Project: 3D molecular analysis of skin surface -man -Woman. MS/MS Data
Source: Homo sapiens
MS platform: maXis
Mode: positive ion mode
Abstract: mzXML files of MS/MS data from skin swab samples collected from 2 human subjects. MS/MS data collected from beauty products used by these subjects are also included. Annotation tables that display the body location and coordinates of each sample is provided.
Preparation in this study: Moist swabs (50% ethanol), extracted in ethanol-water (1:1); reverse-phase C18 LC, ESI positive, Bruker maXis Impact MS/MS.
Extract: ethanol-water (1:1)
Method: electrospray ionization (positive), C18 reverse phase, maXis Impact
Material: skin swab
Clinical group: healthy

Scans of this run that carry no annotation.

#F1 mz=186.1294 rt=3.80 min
96.938[18.9] 99.058[25.7] 107.090[18.3] 118.075[28.6] 127.094[18.9] 145.104[100.0] 146.103[24.6] 146.118[26.9] 147.117[23.4] 161.096[17.1] 163.113[65.7] 164.114[28.6] 181.141[27.4] 186.133[46.9]

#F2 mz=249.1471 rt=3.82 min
135.051[45.2] 145.094[50.0] 147.050[63.1] 161.028[47.6] 184.007[50.0] 198.012[51.2] 205.187[50.0] 234.151[59.5] 238.053[70.3] 239.157[72.6] 243.116[52.4] 247.098[52.4] 247.143[64.3] 249.144[100.0]

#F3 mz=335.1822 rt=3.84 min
113.005[32.8] 123.042[31.2] 191.033[37.6] 193.080[41.6] 213.160[36.0] 218.158[30.4] 224.745[30.4] 225.142[60.8] 240.121[39.2] 254.093[35.2] 259.124[32.0] 270.105[37.6] 284.787[33.6] 335.184[100.0]

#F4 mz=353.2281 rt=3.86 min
166.052[12.2] 184.099[10.9] 197.133[10.3] 235.099[10.1] 244.182[11.3] 249.897[9.8] 265.159[10.5] 281.085[10.5] 332.056[11.3] 342.694[10.9] 351.144[15.3] 351.174[36.3] 351.215[27.9] 353.229[100.0]

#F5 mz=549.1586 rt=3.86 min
181.056[19.3] 245.144[14.4] 263.115[15.8] 317.207[13.0] 341.049[17.2] 349.150[15.1] 360.241[17.5] 365.131[14.0] 387.170[15.1] 436.049[13.0] 499.262[15.8] 515.333[13.7] 547.173[18.9] 549.154[100.0]

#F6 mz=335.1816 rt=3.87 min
109.843[54.8] 120.077[37.4] 130.077[39.1] 149.092[35.6] 165.071[40.0] 207.067[38.3] 207.093[44.4] 225.143[43.5] 234.126[42.6] 243.156[35.6] 250.158[50.4] 263.131[38.3] 333.174[90.5] 335.180[100.0]

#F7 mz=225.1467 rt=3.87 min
76.927[32.8] 109.102[32.0] 121.107[61.5] 127.111[33.6] 149.101[38.5] 159.969[51.7] 167.108[32.8] 182.090[42.6] 185.094[68.8] 189.134[50.8] 192.061[37.7] 203.105[32.0] 207.136[40.2] 225.145[100.0]

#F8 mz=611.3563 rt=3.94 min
123.051[41.3] 151.033[43.7] 185.940[41.3] 213.157[44.4] 383.146[39.7] 383.205[48.4] 404.745[45.2] 453.043[42.1] 485.198[41.3] 504.698[40.5] 608.573[50.8] 608.794[46.8] 609.258[48.4] 611.350[100.0]

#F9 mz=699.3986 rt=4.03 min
126.072[50.0] 181.046[64.2] 306.139[43.3] 520.142[70.8] 521.291[50.8] 551.322[44.2] 573.949[48.3] 654.359[49.2] 658.597[47.5] 676.606[44.2] 679.383[54.2] 696.895[100.0] 697.147[47.5] 697.250[77.5]

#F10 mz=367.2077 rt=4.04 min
107.081[39.2] 127.073[36.1] 130.065[34.9] 241.161[28.9] 251.115[28.9] 251.133[33.1] 263.121[28.3] 265.043[28.9] 267.117[27.1] 291.171[31.9] 352.187[33.7] 365.133[45.8] 365.183[58.4] 367.207[100.0]

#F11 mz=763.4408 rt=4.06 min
219.103[78.9] 310.209[61.8] 335.204[68.4] 343.096[100.0] 346.096[76.3] 365.135[61.8] 544.121[82.9] 565.824[77.6] 567.122[84.2] 603.086[64.5] 679.334[63.1] 710.268[73.7] 711.186[64.5] 761.457[72.3]

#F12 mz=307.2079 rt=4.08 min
120.083[34.0] 121.012[35.3] 123.005[34.0] 127.075[37.3] 133.060[32.7] 135.033[39.3] 148.167[38.7] 187.997[44.7] 205.103[96.0] 207.084[38.7] 207.134[31.3] 223.118[47.3] 305.141[100.0] 307.205[40.7]
